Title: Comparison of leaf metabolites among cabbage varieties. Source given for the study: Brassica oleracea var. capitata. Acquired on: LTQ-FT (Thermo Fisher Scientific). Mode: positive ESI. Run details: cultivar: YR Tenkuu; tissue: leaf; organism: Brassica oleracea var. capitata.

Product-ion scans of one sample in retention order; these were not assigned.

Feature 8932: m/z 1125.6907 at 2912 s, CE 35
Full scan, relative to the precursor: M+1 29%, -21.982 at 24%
995.687 (63)
996.657 (55)
1039.615 (41)
1066.590 (713)
1067.609 (999)
1106.686 (150)
1107.696 (249)

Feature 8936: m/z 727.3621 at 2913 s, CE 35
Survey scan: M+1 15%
214.171 (249)
468.435 (276)
471.268 (331)
531.191 (369)
615.064 (809)
629.456 (999)
646.650 (405)
670.641 (273)
708.938 (785)
709.700 (320)

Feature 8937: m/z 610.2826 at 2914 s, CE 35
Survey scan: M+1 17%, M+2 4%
195.109 (151)
365.243 (112)
368.203 (109)
397.243 (956)
398.225 (293)
436.116 (152)
448.190 (999)
449.196 (287)
577.272 (205)
578.298 (95)

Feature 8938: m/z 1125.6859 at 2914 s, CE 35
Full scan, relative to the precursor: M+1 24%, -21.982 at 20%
995.665 (53)
996.721 (87)
1039.696 (44)
1065.996 (122)
1066.780 (947)
1067.682 (999)
1097.627 (47)
1106.580 (204)
1107.728 (304)

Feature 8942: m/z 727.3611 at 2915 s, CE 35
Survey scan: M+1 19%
484.289 (843)
597.513 (590)
609.716 (551)
610.319 (554)
614.594 (678)
628.471 (458)
629.390 (800)
646.644 (921)
708.459 (999)
709.274 (453)

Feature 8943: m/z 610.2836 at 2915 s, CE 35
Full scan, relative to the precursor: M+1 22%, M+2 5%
195.124 (141)
365.245 (110)
368.262 (101)
397.224 (977)
398.271 (241)
436.136 (156)
448.190 (999)
449.200 (233)
577.287 (216)
578.384 (94)

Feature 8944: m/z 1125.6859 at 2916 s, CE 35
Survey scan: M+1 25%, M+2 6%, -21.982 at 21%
995.786 (74)
996.761 (58)
1039.761 (45)
1066.611 (970)
1067.638 (999)
1106.661 (224)
1107.659 (266)

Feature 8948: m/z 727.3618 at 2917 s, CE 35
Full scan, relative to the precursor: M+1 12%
536.682 (475)
554.623 (613)
601.476 (489)
615.306 (559)
629.236 (883)
646.355 (582)
668.618 (764)
681.734 (874)
707.886 (999)
708.784 (616)

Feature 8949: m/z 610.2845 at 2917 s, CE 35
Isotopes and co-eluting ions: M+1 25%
195.070 (156)
365.263 (112)
368.184 (111)
397.277 (999)
398.261 (260)
436.237 (118)
448.242 (967)
449.331 (276)
577.298 (230)
578.341 (104)

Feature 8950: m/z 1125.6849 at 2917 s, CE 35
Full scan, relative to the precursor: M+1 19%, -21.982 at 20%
995.600 (73)
996.678 (46)
1066.612 (999)
1067.621 (631)
1106.693 (225)
1107.760 (167)

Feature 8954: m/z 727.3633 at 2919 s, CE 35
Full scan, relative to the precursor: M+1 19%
245.274 (265)
442.498 (376)
502.690 (263)
523.736 (511)
613.236 (222)
614.333 (241)
629.274 (999)
646.603 (319)
681.796 (382)
708.736 (634)

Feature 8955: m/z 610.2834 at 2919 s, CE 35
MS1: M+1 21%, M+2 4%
195.114 (170)
365.217 (101)
368.182 (105)
397.238 (999)
398.215 (263)
436.196 (135)
448.192 (947)
449.192 (220)
577.237 (210)
578.268 (82)
